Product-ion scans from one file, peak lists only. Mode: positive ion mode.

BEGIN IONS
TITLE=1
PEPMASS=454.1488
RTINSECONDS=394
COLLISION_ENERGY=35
165.0548 11
179.0339 61
216.1049 11
231.0921 9
232.0968 13
232.1003 9
246.1126 23
256.1011 10
274.1077 10
274.1118 9
405.1210 14
408.1439 22
413.2672 15
454.1497 100
END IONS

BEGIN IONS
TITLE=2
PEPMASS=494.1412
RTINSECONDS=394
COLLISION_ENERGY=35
90.9781 30
260.0932 100
END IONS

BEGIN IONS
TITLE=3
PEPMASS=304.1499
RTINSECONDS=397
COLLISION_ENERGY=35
90.9780 34
109.0451 100
179.0887 34
END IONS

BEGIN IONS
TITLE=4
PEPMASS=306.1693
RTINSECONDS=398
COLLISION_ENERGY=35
86.0614 80
98.9849 23
140.1435 100
149.0251 47
306.1706 94
END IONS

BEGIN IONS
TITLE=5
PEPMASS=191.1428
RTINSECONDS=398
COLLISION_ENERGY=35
59.0500 8
82.0145 5
86.9943 6
100.0249 14
105.0038 8
110.0090 14
118.0352 4
128.0194 100
129.0222 10
146.0299 21
151.0355 7
163.1120 4
166.9816 6
191.1428 6
END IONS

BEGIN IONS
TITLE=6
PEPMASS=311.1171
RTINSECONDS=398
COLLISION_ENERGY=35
206.1571 24
268.0758 59
270.0936 100
271.0984 22
272.0901 39
END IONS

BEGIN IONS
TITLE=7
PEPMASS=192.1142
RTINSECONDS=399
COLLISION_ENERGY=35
59.0500 21
68.9836 3
82.0144 6
86.9942 8
100.0248 14
105.0036 7
110.0090 12
118.0352 4
128.0193 100
129.0221 16
130.0183 11
146.0298 21
147.0307 4
151.0353 7
END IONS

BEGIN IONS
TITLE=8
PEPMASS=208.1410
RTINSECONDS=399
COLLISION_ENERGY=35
84.9603 100
102.9707 16
120.9810 4
125.9864 16
143.9968 27
162.0074 3
END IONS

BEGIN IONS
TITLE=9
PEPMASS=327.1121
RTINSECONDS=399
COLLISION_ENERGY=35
98.9848 100
174.9923 14
251.0035 4
256.0390 6
271.0636 12
273.0667 5
286.0875 15
288.0844 7
302.0866 3
304.0976 14
306.0959 6
END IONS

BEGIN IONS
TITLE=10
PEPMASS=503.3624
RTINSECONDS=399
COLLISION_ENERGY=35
140.1434 100
141.1469 11
503.3629 49
END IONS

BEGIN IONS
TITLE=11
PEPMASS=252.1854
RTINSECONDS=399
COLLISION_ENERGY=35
59.0500 32
70.0662 8
72.0820 9
84.9612 11
91.0554 4
98.9857 15
101.0609 18
140.1434 27
143.9977 4
175.1235 5
252.1853 100
END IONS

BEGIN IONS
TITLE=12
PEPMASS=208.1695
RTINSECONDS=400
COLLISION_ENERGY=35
84.9603 100
102.9707 15
120.9809 3
125.9864 18
143.9968 26
162.0074 3
191.1430 6
END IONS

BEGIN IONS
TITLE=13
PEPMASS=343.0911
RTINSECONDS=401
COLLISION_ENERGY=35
72.0816 5
84.0814 9
126.1278 69
127.1312 12
161.0596 44
162.0631 9
190.0987 100
191.1022 21
200.9731 23
214.9522 28
271.0146 5
299.0383 4
341.0938 8
343.0919 29
END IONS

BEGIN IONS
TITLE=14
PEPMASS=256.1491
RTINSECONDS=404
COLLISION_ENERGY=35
109.0452 72
118.0665 19
123.0619 20
256.1493 100
END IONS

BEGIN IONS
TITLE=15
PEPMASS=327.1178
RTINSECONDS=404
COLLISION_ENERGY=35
98.9847 21
109.0452 43
110.0486 6
171.0044 7
184.0287 7
185.0319 11
186.0255 85
187.0289 11
199.0519 9
200.0556 13
201.0489 100
202.0526 13
325.1192 12
327.1165 16
END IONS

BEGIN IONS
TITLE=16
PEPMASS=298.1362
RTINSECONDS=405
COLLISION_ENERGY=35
84.9612 40
158.9296 27
174.1064 15
176.9401 29
207.1080 39
232.9285 48
250.9424 40
262.1646 29
298.1374 100
END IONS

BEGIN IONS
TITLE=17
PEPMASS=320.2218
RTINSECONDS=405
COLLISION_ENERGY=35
84.0814 100
140.1453 21
END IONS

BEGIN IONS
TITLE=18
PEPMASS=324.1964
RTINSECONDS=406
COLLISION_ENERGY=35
97.0898 9
98.0970 37
123.0243 62
126.0916 49
206.0978 100
207.1035 10
250.1270 14
306.1898 15
324.1966 44
END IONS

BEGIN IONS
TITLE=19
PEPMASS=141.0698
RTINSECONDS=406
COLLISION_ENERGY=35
56.9657 15
59.0613 9
60.0456 2
70.0140 21
79.0186 100
88.0237 91
95.0868 3
97.0089 5
97.0300 7
100.1137 6
120.0239 17
141.0699 17
END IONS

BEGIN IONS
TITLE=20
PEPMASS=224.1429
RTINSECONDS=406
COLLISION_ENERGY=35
72.9386 8
84.9604 14
96.0822 10
113.9640 52
131.9744 11
141.0716 8
141.9586 17
143.9983 3
159.9693 21
162.0085 3
224.1433 100
END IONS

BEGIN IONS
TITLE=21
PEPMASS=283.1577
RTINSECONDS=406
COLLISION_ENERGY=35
84.0814 100
224.1436 2
END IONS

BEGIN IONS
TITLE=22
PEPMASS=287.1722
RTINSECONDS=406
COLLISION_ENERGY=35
84.0813 100
85.0846 42
225.1463 3
285.1675 44
END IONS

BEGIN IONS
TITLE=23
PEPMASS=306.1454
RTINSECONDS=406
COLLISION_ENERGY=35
223.0729 100
224.0789 17
END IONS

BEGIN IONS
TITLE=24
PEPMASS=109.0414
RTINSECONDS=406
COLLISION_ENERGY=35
67.0553 100
END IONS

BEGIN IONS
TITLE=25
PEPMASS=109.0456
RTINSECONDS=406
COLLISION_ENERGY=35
67.0553 100
END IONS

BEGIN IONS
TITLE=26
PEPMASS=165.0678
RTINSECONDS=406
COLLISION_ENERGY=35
84.9603 100
100.0257 3
102.9718 14
120.9823 3
125.9864 6
143.9987 6
END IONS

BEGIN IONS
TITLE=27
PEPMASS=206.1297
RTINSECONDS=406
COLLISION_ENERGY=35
84.9603 100
102.9707 18
120.9811 5
125.9864 19
143.9969 35
162.0074 4
167.0130 3
END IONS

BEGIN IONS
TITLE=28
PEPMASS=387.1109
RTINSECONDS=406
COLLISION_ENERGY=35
84.0814 30
164.0130 21
221.0022 10
263.0124 33
265.0108 12
281.0230 100
282.0266 16
283.0213 37
346.0863 26
348.0845 12
362.0808 12
364.0973 36
365.0993 9
366.0953 15
END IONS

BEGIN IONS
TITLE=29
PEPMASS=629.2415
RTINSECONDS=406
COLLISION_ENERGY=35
84.0815 16
164.0132 21
263.0125 41
265.0108 11
281.0234 100
282.0268 14
283.0213 22
344.0702 11
346.0868 32
348.0838 7
362.0808 14
364.0977 38
365.1007 8
366.0955 11
END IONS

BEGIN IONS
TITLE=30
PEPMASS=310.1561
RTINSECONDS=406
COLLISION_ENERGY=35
72.0816 24
114.1281 100
115.1325 6
194.0151 6
209.0396 9
310.1573 22
END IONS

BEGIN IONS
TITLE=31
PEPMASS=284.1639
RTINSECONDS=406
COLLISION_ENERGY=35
84.0814 100
85.0846 6
224.1433 2
284.1643 27
END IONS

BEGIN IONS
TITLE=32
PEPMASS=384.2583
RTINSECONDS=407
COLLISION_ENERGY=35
83.0868 10
89.0611 35
100.1133 21
133.0876 20
155.1066 100
155.1087 80
156.1118 9
END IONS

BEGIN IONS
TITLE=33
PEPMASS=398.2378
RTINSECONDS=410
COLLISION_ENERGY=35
89.0609 9
99.0454 10
103.0405 25
155.1066 100
END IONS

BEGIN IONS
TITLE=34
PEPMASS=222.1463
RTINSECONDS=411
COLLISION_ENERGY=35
59.0503 9
87.0448 47
89.0609 6
97.9700 6
111.9695 6
113.9640 100
131.9744 26
141.9586 50
149.0253 11
159.9692 76
222.1499 16
END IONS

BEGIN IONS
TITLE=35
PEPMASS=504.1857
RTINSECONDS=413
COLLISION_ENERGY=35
163.0774 14
179.0366 18
191.0718 11
217.1114 7
232.1001 13
246.1163 14
248.1282 100
249.0766 22
249.1351 7
306.1031 7
306.1339 58
307.1394 7
454.1570 15
486.1783 24
END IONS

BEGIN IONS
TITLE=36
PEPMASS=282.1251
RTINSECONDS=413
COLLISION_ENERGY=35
84.9611 31
86.0607 61
126.1279 100
149.0253 19
216.9510 12
234.9647 22
239.0923 15
282.1255 70
END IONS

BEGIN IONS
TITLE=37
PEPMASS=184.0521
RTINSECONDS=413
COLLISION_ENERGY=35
84.9603 100
98.9846 9
102.9707 21
113.9640 25
120.9823 7
121.9664 11
125.9865 13
131.9743 14
138.9944 21
140.9934 5
143.9969 22
159.9714 6
162.0088 4
184.0525 27
END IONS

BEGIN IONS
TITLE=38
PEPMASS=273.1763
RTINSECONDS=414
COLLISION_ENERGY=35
203.1010 16
231.1294 100
232.1362 17
273.1797 46
END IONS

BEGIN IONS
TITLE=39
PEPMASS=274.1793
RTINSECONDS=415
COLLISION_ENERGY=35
86.0615 45
112.1124 90
114.1292 36
145.0666 31
274.1799 100
END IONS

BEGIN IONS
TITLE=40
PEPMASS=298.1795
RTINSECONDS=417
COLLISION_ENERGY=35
98.0970 100
158.9292 8
232.9284 26
250.9417 16
298.1794 45
END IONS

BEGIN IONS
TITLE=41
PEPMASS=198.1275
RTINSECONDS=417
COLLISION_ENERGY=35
72.0459 10
74.0972 100
83.0870 12
90.9776 21
100.0763 33
106.9924 21
125.0027 46
128.0209 12
128.9524 12
146.9627 9
158.0033 23
158.0050 17
176.0158 12
198.1278 68
END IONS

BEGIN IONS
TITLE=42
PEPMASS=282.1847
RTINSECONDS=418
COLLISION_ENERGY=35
84.9612 15
91.0548 100
92.0592 10
216.9538 8
234.9655 8
282.1856 52
END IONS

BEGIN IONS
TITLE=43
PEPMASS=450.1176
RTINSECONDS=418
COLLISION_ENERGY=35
135.0452 4
179.0341 23
228.0659 14
255.0531 8
256.0635 5
287.0420 18
362.0695 4
392.0820 5
406.0924 31
407.0958 10
450.1186 100
END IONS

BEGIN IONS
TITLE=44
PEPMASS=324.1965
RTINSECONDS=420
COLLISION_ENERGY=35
98.0977 11
123.0258 30
126.0931 25
206.0973 100
207.1034 11
250.1274 35
324.1960 41
END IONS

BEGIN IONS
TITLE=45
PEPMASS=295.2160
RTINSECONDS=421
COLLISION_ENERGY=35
84.9611 19
91.0548 70
134.0965 75
203.1571 30
204.9354 8
232.9282 63
250.9388 42
295.2165 100
END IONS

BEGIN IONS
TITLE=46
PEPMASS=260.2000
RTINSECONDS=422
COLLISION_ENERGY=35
70.0663 8
90.9772 62
91.0548 57
105.0350 11
105.0703 32
119.0506 10
121.0664 10
140.1450 11
154.1610 17
189.1296 5
220.9378 5
260.2009 100
END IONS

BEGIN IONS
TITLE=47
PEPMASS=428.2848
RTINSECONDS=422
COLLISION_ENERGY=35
89.0611 34
133.0873 16
155.1072 100
END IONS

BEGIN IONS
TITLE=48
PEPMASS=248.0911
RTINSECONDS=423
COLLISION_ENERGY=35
59.0500 35
84.9603 100
101.0611 6
102.9717 15
125.9876 16
143.9969 31
149.0234 100
150.0280 6
END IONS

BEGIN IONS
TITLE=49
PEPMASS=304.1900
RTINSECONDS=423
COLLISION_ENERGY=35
84.0814 100
90.9781 12
END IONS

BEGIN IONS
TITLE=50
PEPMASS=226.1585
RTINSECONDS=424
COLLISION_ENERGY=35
84.9605 29
90.9772 77
95.0868 10
100.1134 8
109.1027 11
113.9646 19
131.0746 12
141.9603 11
143.9986 13
159.9711 14
162.0094 12
166.0422 38
168.0409 12
226.1590 100
END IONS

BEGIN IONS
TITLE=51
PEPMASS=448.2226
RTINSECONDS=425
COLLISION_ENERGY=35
72.0817 100
172.0759 50
448.2293 30
END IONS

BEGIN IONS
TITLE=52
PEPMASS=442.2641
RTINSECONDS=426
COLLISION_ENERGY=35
87.0453 9
89.0610 10
99.0454 11
103.0398 29
155.1067 100
155.1087 69
156.1120 11
END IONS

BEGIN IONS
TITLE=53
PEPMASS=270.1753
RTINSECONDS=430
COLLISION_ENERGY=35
70.0659 12
72.0822 7
84.0823 7
123.0620 3
137.0417 7
140.1434 31
193.1127 10
200.1041 3
270.1759 100
END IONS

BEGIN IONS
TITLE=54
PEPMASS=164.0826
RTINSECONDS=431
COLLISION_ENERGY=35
59.0500 9
91.0556 7
100.0249 41
105.0714 8
107.0500 10
118.0358 16
121.0651 63
131.0872 9
133.1030 8
135.0441 20
135.0820 8
149.0599 100
150.0664 8
164.0834 98
END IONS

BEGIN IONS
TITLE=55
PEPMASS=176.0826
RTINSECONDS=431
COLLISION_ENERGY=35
125.0041 25
135.0819 21
161.0618 26
163.0778 36
176.0836 100
END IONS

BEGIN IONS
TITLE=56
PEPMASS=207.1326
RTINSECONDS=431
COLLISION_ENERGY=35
84.9603 100
102.9707 15
120.9810 3
125.9864 19
143.9968 28
162.0074 3
END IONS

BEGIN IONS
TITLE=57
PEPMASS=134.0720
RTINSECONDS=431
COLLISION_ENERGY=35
71.0299 100
80.0357 35
91.0558 27
105.0706 43
107.0505 23
134.0731 53
END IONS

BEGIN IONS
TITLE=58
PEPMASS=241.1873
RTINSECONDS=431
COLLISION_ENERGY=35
151.0754 4
152.0787 7
164.0832 5
165.0866 12
179.1066 4
180.1100 12
192.1098 5
194.1257 19
195.1282 4
207.1335 25
208.1362 6
222.1569 100
223.1597 25
239.1836 5
END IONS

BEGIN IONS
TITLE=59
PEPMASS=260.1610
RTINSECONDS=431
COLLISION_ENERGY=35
90.9773 100
END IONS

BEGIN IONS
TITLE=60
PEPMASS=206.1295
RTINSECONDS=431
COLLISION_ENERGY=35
84.9603 100
102.9707 15
120.9811 3
125.9864 19
143.9968 29
162.0074 4
167.0128 2
191.1066 17
192.1099 3
206.1302 16
END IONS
